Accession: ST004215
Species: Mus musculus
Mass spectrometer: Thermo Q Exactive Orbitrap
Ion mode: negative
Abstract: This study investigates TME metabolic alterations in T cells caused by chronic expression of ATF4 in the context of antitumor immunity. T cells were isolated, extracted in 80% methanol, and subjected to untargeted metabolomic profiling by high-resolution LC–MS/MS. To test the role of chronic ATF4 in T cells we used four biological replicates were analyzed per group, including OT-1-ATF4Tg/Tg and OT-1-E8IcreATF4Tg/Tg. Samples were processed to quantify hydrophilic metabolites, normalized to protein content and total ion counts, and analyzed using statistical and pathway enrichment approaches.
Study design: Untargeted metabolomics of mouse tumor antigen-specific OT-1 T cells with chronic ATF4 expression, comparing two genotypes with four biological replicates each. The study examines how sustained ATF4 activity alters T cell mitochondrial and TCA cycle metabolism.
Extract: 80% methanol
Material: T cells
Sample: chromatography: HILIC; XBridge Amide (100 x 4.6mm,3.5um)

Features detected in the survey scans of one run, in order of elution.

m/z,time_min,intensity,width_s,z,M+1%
116.0674,7.75,8.3e4,20,-,-
119.1713,7.75,5.9e4,32,-,-
129.2097,7.75,5.8e4,27,-,-
121.1692,7.75,5.3e4,27,-,-
118.8984,7.75,5.0e4,39,-,-
131.2288,7.75,4.5e4,39,-,-
228.1432,7.75,3.8e4,74,-,-
120.8897,7.75,3.6e4,27,-,-
116.0383,7.75,3.3e4,25,-,-
157.1974,7.75,3.2e4,15,-,-
141.1928,7.75,2.6e4,15,-,-
226.0122,7.78,4.7e5,7,-,-
295.0336,7.78,3.9e5,5,-,-
201.9678,7.78,3.5e5,7,-,-
279.0596,7.78,3.3e5,5,-,-
129.0325,7.78,3.3e5,8,-,-
130.0822,7.78,3.2e5,39,-,-
210.0383,7.78,2.9e5,8,-,-
157.0253,7.78,2.5e5,7,-,-
185.9939,7.78,2.3e5,8,-,-
89.0338,7.78,1.4e5,27,-,-
218.0668,7.78,1.4e5,12,-,-
203.9650,7.78,1.3e5,7,-,-
130.0773,7.78,8.4e4,12,-,-
187.9911,7.78,8.3e4,7,-,-
157.0506,7.78,7.2e4,81,-,-
131.0599,7.78,6.9e4,140,-,-
173.0456,7.78,6.4e4,10,-,-
175.0613,7.78,5.7e4,15,-,-
224.0232,7.78,5.5e4,7,-,-
217.0717,7.78,5.1e4,7,-,-
169.0982,7.78,4.7e4,44,-,-
181.0505,7.78,4.6e4,63,-,-
161.0819,7.78,4.1e4,27,-,-
185.1183,7.78,3.5e4,51,-,-
124.0031,7.78,3.1e4,24,-,-
229.1190,7.78,3.1e4,39,-,-
203.1038,7.78,2.9e4,29,-,-
87.0453,7.78,2.5e4,17,-,-
127.8845,7.81,3.8e5,10,-,-
